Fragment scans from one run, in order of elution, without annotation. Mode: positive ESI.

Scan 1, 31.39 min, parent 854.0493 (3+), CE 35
1997.3121 / 100%
1987.5751 / 84%
1962.0847 / 71%
821.7315 / 44%
1994.2284 / 30%
1972.9905 / 21%
1971.6854 / 21%
1991.8705 / 21%
1961.0325 / 21%
1920.3202 / 17%
1966.7826 / 15%
1974.8107 / 15%
1841.0753 / 15%
1882.0355 / 15%
1937.5099 / 14%
815.5309 / 13%
1981.5536 / 11%
1876.9050 / 11%
1936.2048 / 10%
816.1783 / 9%
1948.1158 / 8%
1990.0339 / 7%
1208.0032 / 7%
1897.5842 / 7%
1991.0623 / 6%
1996.1251 / 6%
1905.4283 / 6%
1998.8167 / 6%

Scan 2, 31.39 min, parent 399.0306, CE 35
392.4562 / 100%
388.0630 / 61%
382.2955 / 56%
390.5022 / 16%
388.7217 / 13%
318.9848 / 12%
386.9861 / 11%
351.2446 / 9%
385.0548 / 7%
375.1248 / 6%

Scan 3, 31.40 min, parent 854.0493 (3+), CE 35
821.8248 / 100%
1970.4764 / 98%
1975.4623 / 80%
1974.5575 / 66%
1969.4982 / 56%
1945.9755 / 43%
815.8004 / 21%
1942.7673 / 20%
1977.6199 / 19%
1983.1257 / 17%
1891.5300 / 16%
1926.1858 / 13%
1989.1936 / 11%
816.5864 / 11%
1992.3502 / 11%
1915.5707 / 9%
728.6812 / 8%
1997.5079 / 7%
1953.5427 / 7%
1854.2552 / 7%
792.6520 / 7%
1966.4695 / 7%
1990.6331 / 7%
825.5233 / 7%
977.6382 / 6%
966.1323 / 6%
1940.1349 / 6%
1086.5623 / 6%

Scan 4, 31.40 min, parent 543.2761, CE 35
373.2408 / 100%
226.1537 / 7%
525.4223 / 5%
511.8725 / 2%
396.0962 / 1%

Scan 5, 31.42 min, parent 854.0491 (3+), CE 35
1958.7916 / 100%
821.7691 / 99%
1951.3201 / 61%
1993.3079 / 52%
1917.3674 / 33%
816.3499 / 24%
1979.5164 / 21%
1994.0144 / 18%
1984.0237 / 18%
1856.2318 / 15%
1973.8329 / 13%
815.7319 / 13%
843.0306 / 11%
1972.4802 / 9%
1999.7570 / 9%
735.2014 / 9%
965.4337 / 9%
747.3995 / 8%
679.5682 / 8%
1996.5168 / 7%
1949.3386 / 7%
1216.5834 / 6%
840.7949 / 6%
774.5270 / 6%
1940.4965 / 6%
981.3013 / 6%
664.9360 / 6%
977.5298 / 5%

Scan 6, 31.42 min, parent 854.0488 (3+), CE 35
821.6227 / 100%
815.7800 / 61%
1985.0189 / 57%
1997.5477 / 51%
1970.1888 / 39%
1972.8875 / 35%
1983.6622 / 31%
1881.8245 / 27%
1951.4562 / 25%
1967.1410 / 24%
792.5767 / 21%
1979.2224 / 17%
1902.6556 / 16%
1966.2997 / 14%
1823.4442 / 13%
1993.4045 / 13%
1923.6371 / 12%
977.6489 / 12%
1994.1368 / 11%
838.4010 / 10%
1988.6168 / 10%
1930.0231 / 10%
1207.7311 / 8%
1901.4884 / 8%
1972.1736 / 8%
1864.1527 / 8%
1977.2893 / 8%
1859.1449 / 7%

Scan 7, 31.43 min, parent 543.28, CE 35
373.2766 / 100%
489.6915 / 4%
226.0541 / 3%
499.0443 / 3%
476.4365 / 3%
394.7949 / 2%
508.9419 / 2%
396.2156 / 2%

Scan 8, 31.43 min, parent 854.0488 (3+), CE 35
821.8541 / 100%
1957.0922 / 53%
815.6275 / 17%
816.3141 / 15%
1982.3289 / 13%
843.0223 / 10%
1940.7190 / 9%
1984.7909 / 9%
1952.9930 / 8%
1969.4550 / 8%
1908.4714 / 8%
1954.0321 / 8%
1968.3129 / 8%
1983.2327 / 6%
792.6513 / 6%
728.4732 / 6%
1988.2357 / 6%
1966.6223 / 6%
1088.6320 / 5%
1873.3021 / 5%
810.4863 / 5%
1907.8344 / 5%
977.5709 / 5%
1992.3326 / 5%
1105.6051 / 5%
1979.3732 / 5%
1150.3906 / 5%
679.6030 / 4%

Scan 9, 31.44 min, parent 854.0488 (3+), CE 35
821.7811 / 100%
1999.7535 / 59%
815.8961 / 42%
842.7258 / 22%
1932.3817 / 18%
1988.0046 / 17%
822.7546 / 14%
792.7596 / 13%
1977.0618 / 12%
1949.4452 / 11%
1990.7030 / 11%
1996.2952 / 11%
1997.4891 / 11%
743.6878 / 10%
978.4063 / 10%
1150.8676 / 9%
1976.0985 / 9%
720.2587 / 9%
816.6608 / 9%
1898.1373 / 8%
965.2817 / 8%
615.5184 / 8%
977.4269 / 8%
1978.1100 / 7%
843.6689 / 7%
1087.0989 / 7%
747.4584 / 6%
907.6119 / 6%

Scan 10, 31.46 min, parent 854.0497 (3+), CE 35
821.9390 / 100%
1994.2274 / 60%
1905.1545 / 48%
1978.0404 / 38%
1997.8312 / 38%
815.6484 / 30%
816.3065 / 22%
1983.6774 / 21%
1999.9329 / 21%
1956.9830 / 18%
842.8109 / 18%
1932.0482 / 15%
1982.1931 / 13%
1835.2141 / 11%
1992.4802 / 11%
977.5366 / 10%
1150.3270 / 10%
1986.5719 / 10%
810.2437 / 9%
1988.8641 / 8%
792.6088 / 8%
965.5289 / 7%
743.7926 / 7%
1872.5111 / 7%
907.7669 / 6%
1980.2971 / 6%
1995.1901 / 5%
1233.6311 / 5%

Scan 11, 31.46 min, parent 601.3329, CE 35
407.3273 / 100%
504.5042 / 5%
310.2739 / 4%
213.1107 / 3%
569.2346 / 3%
394.9672 / 1%

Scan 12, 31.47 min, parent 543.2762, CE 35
373.3217 / 100%
226.2091 / 7%
533.7763 / 3%
526.3452 / 3%
242.0223 / 2%
476.2547 / 2%
525.2861 / 2%
489.9886 / 2%
381.9405 / 1%
446.2938 / 1%

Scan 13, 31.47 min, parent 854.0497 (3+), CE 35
821.8084 / 100%
1999.4591 / 70%
816.0741 / 52%
1991.8077 / 34%
1996.8746 / 27%
842.6423 / 18%
1941.7566 / 15%
822.8033 / 14%
1976.9655 / 11%
843.7079 / 9%
1989.0419 / 9%
1957.8993 / 8%
1998.0619 / 7%
1199.7275 / 6%
1705.4559 / 6%
1961.3308 / 6%
811.1395 / 5%
1986.0979 / 5%
1957.0896 / 5%
1167.5917 / 5%
743.5297 / 4%
810.2518 / 4%
817.0801 / 4%
827.2582 / 4%
1105.7722 / 4%
1966.2772 / 4%
977.5232 / 4%
793.2850 / 4%

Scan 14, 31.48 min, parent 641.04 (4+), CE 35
632.3224 / 100%
628.0237 / 57%
1944.4418 / 52%
1928.4460 / 36%
1983.0289 / 33%
1987.6847 / 22%
612.0784 / 17%
1964.6818 / 17%
1993.8024 / 17%
599.4146 / 17%
528.7055 / 16%
600.2842 / 14%
607.9553 / 13%
1984.2006 / 13%
1948.7037 / 11%
1953.4397 / 10%
800.0472 / 10%
1966.4100 / 10%
876.7393 / 10%
1971.1990 / 9%
1982.1332 / 9%
562.8741 / 9%
724.7553 / 8%
1915.5468 / 8%
1974.8171 / 8%
747.5508 / 8%
550.9656 / 8%
1919.8304 / 8%

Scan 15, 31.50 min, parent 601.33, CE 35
407.3274 / 100%
212.9688 / 8%
310.2249 / 5%
383.3552 / 3%
504.5403 / 3%
434.3446 / 2%
195.0208 / 2%
481.1629 / 2%
292.0344 / 1%
589.4871 / 1%

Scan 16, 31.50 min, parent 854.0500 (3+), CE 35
821.8088 / 100%
1934.1581 / 63%
1992.6278 / 54%
1946.8409 / 36%
816.0912 / 32%
1904.5184 / 24%
822.6789 / 23%
1962.9908 / 23%
1970.8019 / 20%
1912.0247 / 20%
1997.4817 / 15%
1982.5876 / 15%
1929.0974 / 14%
843.4227 / 12%
816.8168 / 12%
1208.0034 / 11%
1985.2880 / 10%
1989.5002 / 9%
810.2573 / 9%
1933.5294 / 9%
1988.0548 / 8%
747.1934 / 8%
1977.1575 / 8%
679.9195 / 7%
1996.8246 / 7%
785.4775 / 7%
728.6798 / 6%
1919.9290 / 6%

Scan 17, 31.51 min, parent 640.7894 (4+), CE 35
632.3481 / 100%
1974.0509 / 95%
1952.7878 / 63%
1965.9099 / 56%
1977.1174 / 54%
1978.0945 / 49%
562.4182 / 47%
1954.2874 / 33%
1985.9026 / 32%
1877.8844 / 32%
628.0280 / 28%
528.7318 / 24%
607.7545 / 21%
1863.6892 / 20%
1930.0856 / 20%
1996.8639 / 20%
612.0637 / 20%
1934.8885 / 20%
767.3591 / 19%
1988.5778 / 19%
1999.8163 / 18%
805.8792 / 18%
1991.3104 / 18%
1987.9059 / 18%
1959.6886 / 16%
1970.4250 / 14%
664.7493 / 11%
1951.4056 / 11%

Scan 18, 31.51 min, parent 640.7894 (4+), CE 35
1922.5398 / 100%
1997.8953 / 88%
1986.3796 / 66%
1981.4010 / 50%
1932.2133 / 31%
1953.8619 / 29%
1937.1462 / 28%
1948.4260 / 24%
1964.0067 / 23%
1984.4696 / 21%
1969.4484 / 18%
1855.4758 / 17%
1999.3173 / 15%
632.3157 / 14%
1989.9183 / 13%
607.8489 / 12%
1952.4651 / 12%
1903.8204 / 11%
1887.9879 / 10%
1965.1683 / 9%
1949.2922 / 8%
1974.9656 / 8%
1913.9283 / 8%
843.0679 / 8%
627.8323 / 8%
1976.8289 / 7%
1939.1896 / 7%
1942.0826 / 7%

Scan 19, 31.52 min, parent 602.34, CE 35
407.2770 / 100%
408.4080 / 43%
591.1553 / 6%
213.1382 / 4%
310.2150 / 4%
575.5376 / 4%
515.5637 / 3%
592.9219 / 2%
311.2258 / 2%
505.5555 / 1%

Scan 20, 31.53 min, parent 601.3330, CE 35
407.2987 / 100%
213.1122 / 10%
310.2608 / 5%
504.2382 / 4%
591.9490 / 3%

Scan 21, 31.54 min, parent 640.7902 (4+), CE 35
1996.5543 / 100%
1997.7570 / 66%
632.2709 / 55%
628.0112 / 40%
1967.3020 / 26%
528.8398 / 23%
1993.3049 / 22%
599.6574 / 19%
1991.4847 / 17%
1930.3876 / 16%
1976.6617 / 14%
608.0581 / 13%
1986.5221 / 11%
486.0383 / 11%
767.2502 / 11%
562.6609 / 10%
1978.3644 / 10%
1939.1493 / 10%
794.2349 / 10%
1970.5961 / 9%
1945.5735 / 9%
1948.1058 / 8%
728.3517 / 8%
605.7220 / 8%
1906.0315 / 8%
1985.1960 / 7%
1943.6705 / 7%
747.5581 / 7%

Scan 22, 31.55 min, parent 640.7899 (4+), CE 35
1926.5392 / 100%
1963.5199 / 67%
1970.7542 / 50%
1975.1707 / 49%
1997.2294 / 41%
1911.2867 / 34%
632.2661 / 24%
1906.7079 / 23%
627.9940 / 22%
612.0746 / 21%
1841.0846 / 20%
1985.7863 / 20%
562.4058 / 19%
1957.8134 / 16%
1967.5173 / 15%
1974.2874 / 14%
1960.5104 / 14%
599.5800 / 12%
805.5471 / 11%
1856.4503 / 11%
607.7958 / 9%
1989.5636 / 9%
1943.1305 / 9%
792.4587 / 9%
876.4981 / 9%
1986.9755 / 8%
528.6730 / 7%
664.3308 / 7%

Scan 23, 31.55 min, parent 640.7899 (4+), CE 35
1866.2020 / 100%
1991.7765 / 85%
632.3663 / 69%
1937.2086 / 68%
1910.9908 / 49%
627.9042 / 36%
1977.7196 / 35%
1962.4240 / 34%
805.4833 / 26%
1964.5867 / 26%
612.1081 / 24%
1969.1395 / 21%
599.5618 / 19%
529.0038 / 13%
562.5412 / 11%
1971.1829 / 10%
608.0599 / 10%
491.7319 / 10%
1999.7289 / 10%
677.2028 / 9%
1973.3445 / 9%
556.9458 / 9%
767.6658 / 9%
977.3997 / 9%
1918.6858 / 8%
563.2111 / 8%
1993.8254 / 8%
1997.6741 / 7%

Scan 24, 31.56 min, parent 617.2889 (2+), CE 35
651.4494 / 100%
583.4305 / 43%
652.4121 / 30%
608.7239 / 15%
750.6337 / 15%
565.3237 / 9%
526.9056 / 9%
484.2811 / 8%
584.3265 / 8%
590.3459 / 7%
368.9595 / 6%
751.5034 / 6%
555.4262 / 5%
553.7137 / 5%
212.3747 / 5%
351.5210 / 4%
516.6231 / 4%
485.3934 / 4%
729.4896 / 4%
780.4096 / 4%
599.0898 / 3%
701.8409 / 3%
865.3770 / 3%
547.3592 / 3%
867.0076 / 3%
409.3320 / 3%
606.1387 / 3%
397.5059 / 3%

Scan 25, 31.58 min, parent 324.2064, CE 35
268.1412 / 100%
212.0048 / 2%

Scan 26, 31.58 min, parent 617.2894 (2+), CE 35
651.4265 / 100%
583.4078 / 39%
652.5238 / 29%
750.6386 / 20%
484.3179 / 19%
555.3611 / 12%
565.2704 / 11%
994.5688 / 10%
584.3843 / 9%
526.7852 / 8%
608.5184 / 7%
585.1152 / 6%
865.2979 / 6%
339.2966 / 6%
536.4305 / 5%
477.8132 / 5%
751.7853 / 4%
712.2310 / 4%
995.5007 / 4%
572.7332 / 4%
548.2758 / 3%
554.3709 / 3%
338.3713 / 3%
634.5178 / 3%
519.2955 / 3%
896.5378 / 3%
369.0007 / 3%
466.3808 / 3%

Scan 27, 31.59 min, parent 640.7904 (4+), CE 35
1992.4968 / 100%
1995.5784 / 98%
1973.4125 / 63%
1932.9374 / 17%
1989.3450 / 15%
1920.2701 / 15%
632.3363 / 14%
627.9791 / 11%
1983.2507 / 10%
1988.0370 / 10%
611.9804 / 10%
562.5136 / 9%
1948.9818 / 8%
1975.5590 / 8%
1923.2699 / 7%
1986.4196 / 7%
1924.9469 / 6%
1948.3445 / 6%
1938.8805 / 5%
1985.7098 / 4%
1996.4100 / 4%
528.8513 / 4%
1984.2252 / 4%
747.3987 / 4%
556.8578 / 3%
1934.3962 / 3%
664.4988 / 3%
728.8798 / 3%

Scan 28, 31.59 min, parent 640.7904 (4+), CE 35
632.2961 / 100%
1990.5212 / 61%
1985.0399 / 28%
627.9305 / 23%
599.4794 / 22%
612.3286 / 21%
628.5521 / 20%
562.7100 / 19%
767.3470 / 18%
1982.2810 / 18%
528.8223 / 17%
664.5358 / 16%
805.6542 / 14%
792.5934 / 14%
600.2265 / 13%
1950.3700 / 12%
486.1269 / 12%
728.5959 / 12%
608.1188 / 11%
747.4465 / 10%
1994.3094 / 10%
1860.8367 / 9%
605.7127 / 9%
725.0246 / 8%
1979.5104 / 8%
1940.2423 / 8%
686.8373 / 8%
800.2344 / 8%

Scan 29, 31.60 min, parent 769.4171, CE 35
623.3780 / 100%
627.4081 / 86%
510.3103 / 28%
439.2426 / 13%
595.3596 / 9%
751.5247 / 8%
743.5762 / 8%
578.3384 / 5%
455.4276 / 5%
687.7494 / 5%
481.1314 / 4%
636.6992 / 4%
605.4791 / 4%
297.1049 / 3%
733.2010 / 3%
385.1185 / 3%
589.1794 / 3%
552.1307 / 3%
342.2678 / 2%
699.9313 / 2%
295.2830 / 2%
691.3784 / 2%
312.9278 / 2%
427.2752 / 2%
757.5574 / 2%
492.0611 / 2%
549.9517 / 1%
482.5682 / 1%

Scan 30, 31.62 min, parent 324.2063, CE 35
268.1635 / 100%
212.0564 / 3%

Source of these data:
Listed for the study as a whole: food metagenome, blank sample
Acquired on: LTQ-FT (Thermo Fisher Scientific)
Run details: organism: food metagenome; food: Liquid milk
Project: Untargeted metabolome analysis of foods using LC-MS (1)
